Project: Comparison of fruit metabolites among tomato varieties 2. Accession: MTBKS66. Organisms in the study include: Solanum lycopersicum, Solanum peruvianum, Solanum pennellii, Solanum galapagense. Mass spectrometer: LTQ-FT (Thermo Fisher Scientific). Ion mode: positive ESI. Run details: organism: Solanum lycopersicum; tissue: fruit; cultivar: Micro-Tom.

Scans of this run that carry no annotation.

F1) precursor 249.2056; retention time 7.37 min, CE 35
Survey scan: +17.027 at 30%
100.999 7
117.058 13
173.089 100
174.960 8
191.184 2
231.114 7

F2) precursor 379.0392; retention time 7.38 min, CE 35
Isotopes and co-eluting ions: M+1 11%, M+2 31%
309.995 29
310.970 100

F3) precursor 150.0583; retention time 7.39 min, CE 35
104.066 35
133.016 100

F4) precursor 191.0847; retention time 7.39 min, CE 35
80.989 3
109.124 4
121.142 7
128.042 2
133.037 3
146.084 6
146.879 3
149.911 100
155.180 3
161.152 5
163.080 14
168.051 13
173.037 94
174.076 6
176.070 5
179.018 4
182.024 22

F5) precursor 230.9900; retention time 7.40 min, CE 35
127.172 28
130.935 29
133.164 4
147.068 7
147.933 10
158.879 3
161.045 11
171.146 13
180.898 13
185.160 36
186.975 100
189.992 6
211.916 17
214.202 40
216.817 9

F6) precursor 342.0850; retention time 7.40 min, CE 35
133.089 10
144.184 28
150.082 82
180.013 3
241.168 4
274.141 100
289.253 3
307.082 4
310.032 76
314.313 13
323.348 2
324.307 12
333.295 5

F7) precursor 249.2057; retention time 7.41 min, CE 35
101.125 6
114.973 28
117.110 11
173.034 100
175.003 7
230.991 9

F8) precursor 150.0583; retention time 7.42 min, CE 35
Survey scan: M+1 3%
104.066 33
133.016 100

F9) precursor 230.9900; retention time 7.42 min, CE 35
95.079 19
130.089 25
158.055 25
168.937 11
171.025 62
172.140 52
194.840 20
211.118 100
213.204 86
216.204 17

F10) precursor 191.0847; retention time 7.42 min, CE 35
109.002 4
112.016 2
112.918 2
133.179 3
143.111 3
147.131 3
148.152 2
150.074 37
163.161 20
167.999 16
173.113 100
174.206 14
182.180 5

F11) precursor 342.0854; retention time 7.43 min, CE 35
103.992 4
133.127 15
150.054 100
243.950 2
263.121 3
274.103 86
296.310 4
307.025 3
310.026 61
323.896 15

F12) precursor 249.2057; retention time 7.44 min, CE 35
101.134 7
115.039 36
117.094 16
133.083 3
173.060 100
175.068 11
231.097 12

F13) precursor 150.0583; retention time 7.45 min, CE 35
104.065 33
133.080 100

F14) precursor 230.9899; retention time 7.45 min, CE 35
125.023 16
147.158 9
149.062 37
159.128 10
161.181 10
187.001 100
189.027 5
203.148 55
212.962 69

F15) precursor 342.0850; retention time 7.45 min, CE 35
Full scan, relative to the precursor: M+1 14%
133.056 19
144.118 14
150.099 100
180.057 3
207.200 3
235.889 3
238.153 3
273.913 92
278.177 3
288.993 8
296.157 5
307.063 5
309.958 59
314.344 16
323.068 3
324.135 23
325.003 5
326.040 2

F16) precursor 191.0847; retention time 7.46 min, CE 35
61.992 10
109.100 13
145.019 11
150.043 31
155.161 5
158.193 5
161.185 3
163.131 28
173.095 100
175.954 4

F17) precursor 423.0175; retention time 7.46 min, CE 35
231.131 2
302.243 2
307.069 2
316.990 8
318.888 5
327.157 3
343.027 4
354.143 3
358.650 7
361.031 12
377.298 5
386.978 7
405.034 100
413.892 3

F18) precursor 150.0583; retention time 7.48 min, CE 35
104.076 33
133.030 100

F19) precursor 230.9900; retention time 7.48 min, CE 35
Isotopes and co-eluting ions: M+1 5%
127.048 12
187.115 77
189.129 11
195.106 27
199.147 68
202.194 11
213.145 100

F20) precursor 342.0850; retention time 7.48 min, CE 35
133.118 14
144.128 15
150.171 90
180.199 2
239.111 3
243.033 2
254.124 3
274.025 100
278.008 6
306.706 9
309.983 58
314.058 7
314.677 6
324.033 35
324.950 9

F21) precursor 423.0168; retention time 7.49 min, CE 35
231.092 5
317.063 8
326.977 12
361.014 5
404.965 100

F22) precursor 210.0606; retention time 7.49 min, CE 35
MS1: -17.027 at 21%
175.040 6
192.943 100

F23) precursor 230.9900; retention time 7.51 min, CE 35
144.133 49
158.732 56
161.279 34
170.702 23
185.219 100
202.346 84
213.289 97

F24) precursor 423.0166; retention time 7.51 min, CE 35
231.008 6
317.066 9
319.154 4
327.075 9
342.852 2
354.980 3
358.729 8
360.888 7
362.958 2
377.202 5
387.182 3
405.024 100

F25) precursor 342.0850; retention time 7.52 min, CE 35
133.116 12
150.166 87
163.003 3
253.158 2
274.128 100
298.183 2
299.984 3
306.862 3
310.006 56
314.367 10
323.988 12
324.907 13
333.151 3

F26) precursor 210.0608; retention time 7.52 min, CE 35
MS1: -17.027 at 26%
175.012 5
192.928 100

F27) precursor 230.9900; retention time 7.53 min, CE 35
127.146 53
143.973 57
156.096 71
157.149 47
213.166 100
214.999 15

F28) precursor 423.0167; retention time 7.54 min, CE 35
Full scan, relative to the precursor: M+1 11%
187.025 4
230.877 3
306.921 3
317.063 9
321.240 2
327.094 14
331.023 4
358.807 3
361.025 2
377.109 3
387.213 2
405.038 100

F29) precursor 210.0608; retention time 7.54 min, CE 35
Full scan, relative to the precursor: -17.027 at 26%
175.024 6
192.948 100

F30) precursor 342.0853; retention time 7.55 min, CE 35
133.165 5
144.050 18
150.195 55
236.107 4
274.066 100
288.993 7
297.113 2
299.692 3
307.046 3
309.962 58
314.382 12
319.683 2
325.329 2
